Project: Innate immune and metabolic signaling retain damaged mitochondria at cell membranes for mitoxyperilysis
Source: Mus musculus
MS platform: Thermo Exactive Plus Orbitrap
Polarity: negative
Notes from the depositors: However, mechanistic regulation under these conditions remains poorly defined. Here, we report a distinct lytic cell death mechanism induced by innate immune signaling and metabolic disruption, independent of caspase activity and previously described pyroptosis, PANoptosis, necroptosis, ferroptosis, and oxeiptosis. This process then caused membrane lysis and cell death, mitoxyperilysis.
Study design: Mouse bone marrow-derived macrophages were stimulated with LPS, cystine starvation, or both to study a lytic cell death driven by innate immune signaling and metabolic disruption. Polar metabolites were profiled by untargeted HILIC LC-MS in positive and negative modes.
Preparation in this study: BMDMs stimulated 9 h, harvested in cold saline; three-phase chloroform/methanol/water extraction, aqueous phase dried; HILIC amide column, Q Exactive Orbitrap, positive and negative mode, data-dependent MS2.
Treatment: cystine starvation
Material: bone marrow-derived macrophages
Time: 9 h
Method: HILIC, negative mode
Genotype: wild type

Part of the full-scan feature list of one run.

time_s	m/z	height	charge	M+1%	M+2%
314	127.0764	5.6e5	-	-	-
314	111.0452	5.5e5	-	-	-
314	215.1651	5.4e5	-	-	-
314	93.0345	5.4e5	-	-	-
314	171.0663	5.2e5	-	-	-
314	155.0713	5.1e5	-	-	-
314	91.6330	5.1e5	-	-	-
314	489.2120	5.0e5	-	-	-
314	227.0923	4.7e5	-	-	-
314	388.2525	4.5e5	-	-	-
314	201.1495	4.3e5	-	-	-
314	243.1962	4.3e5	-	-	-
314	201.0767	4.1e5	-	-	-
314	237.0768	4.0e5	-	-	-
314	113.0608	3.8e5	-	-	-
314	213.0769	3.7e5	-	-	-
314	229.1079	3.7e5	-	-	-
314	257.1758	3.6e5	-	-	-
314	191.1079	3.4e5	-	-	-
314	113.0244	3.3e5	-	-	-
314	227.1651	3.2e5	-	-	-
314	203.0924	3.2e5	-	-	-
314	79.9569	3.2e5	-	-	-
314	183.1389	3.1e5	-	-	-
314	187.0612	3.0e5	-	-	-
314	211.1338	3.0e5	-	-	-
314	241.1444	2.9e5	-	-	-
314	211.0975	2.8e5	-	-	-
314	257.2121	2.8e5	-	-	-
316	810.5320	1.1e6	1	38	-
316	847.5747	7.1e5	-	-	-
316	114.0383	6.9e5	-	-	-
316	170.0823	5.0e5	-	-	-
316	869.5241	4.8e5	-	-	-
316	189.1132	4.7e5	-	-	-
316	97.0658	4.0e5	-	-	-
316	461.2492	3.8e5	-	-	-
316	341.1970	3.8e5	-	-	-
316	114.9341	3.8e5	-	-	-
316	75.0084	3.4e5	-	-	-
316	265.1476	3.3e5	-	-	-
316	185.0456	2.6e5	-	-	-
316	289.1222	1.9e5	-	-	-
316	138.0197	1.3e5	-	-	-
316	228.2048	1.1e5	-	-	-
318	60.0167	1.1e6	-	-	-
318	847.5394	7.0e5	-	-	-
318	204.0666	5.4e5	-	-	-
318	406.1985	4.7e5	-	-	-
318	807.5059	4.7e5	-	-	-
318	135.9451	4.5e5	-	-	-
318	758.5015	4.0e5	1	49	-
318	202.1085	3.8e5	-	-	-
318	865.5776	3.0e5	-	-	-
318	176.0564	2.9e5	-	-	-
318	832.5098	2.3e5	-	-	-
318	174.0230	1.9e5	-	-	-
318	115.0037	1.8e5	-	-	-
318	139.9990	1.5e5	-	-	-
318	165.0194	1.3e5	-	-	-
318	82.9539	1.3e5	-	-	-
318	269.2483	1.2e5	-	-	-
318	253.2171	1.1e5	-	-	-
318	821.5212	1.0e5	-	-	-
321	117.0557	9.7e5	-	-	-
321	72.9927	5.6e5	-	-	-
321	61.0176	4.9e5	-	-	-
321	732.4840	2.0e5	-	-	-
321	134.8650	1.5e5	-	-	-
321	339.3269	1.2e5	-	-	-
321	190.0510	9.2e4	-	-	-
321	211.0587	8.4e4	-	-	-
321	188.0354	6.5e4	-	-	-
323	129.0194	9.1e5	1	4	-
323	134.8947	4.4e5	-	-	-
323	132.8678	2.7e5	-	-	-
323	116.9724	2.1e5	-	-	-
323	149.0278	1.7e5	-	-	-
323	237.0913	1.2e5	-	-	-
323	136.8917	8.4e4	-	-	-
323	700.5314	7.8e4	-	-	-
323	289.0867	7.4e4	-	-	-
323	98.0611	7.1e4	-	-	-
323	116.0354	6.5e4	-	-	-
323	138.9706	6.1e4	-	-	-
323	179.0381	6.0e4	-	-	-
323	139.0037	5.9e4	-	-	-
323	342.2002	4.6e4	-	-	-
323	742.5415	4.2e4	-	-	-
325	160.0615	2.8e5	-	-	-
325	273.6285	8.9e4	-	-	-
325	351.2209	7.9e4	-	-	-
325	285.2708	5.1e4	-	-	-
328	89.0243	8.1e5	-	-	-
328	303.2328	2.7e5	1	18	-
328	98.0247	1.0e5	-	-	-
328	143.0826	1.0e5	-	-	-
328	247.0585	8.3e4	-	-	-
328	231.0638	7.2e4	-	-	-
328	239.1260	5.5e4	-	-	-
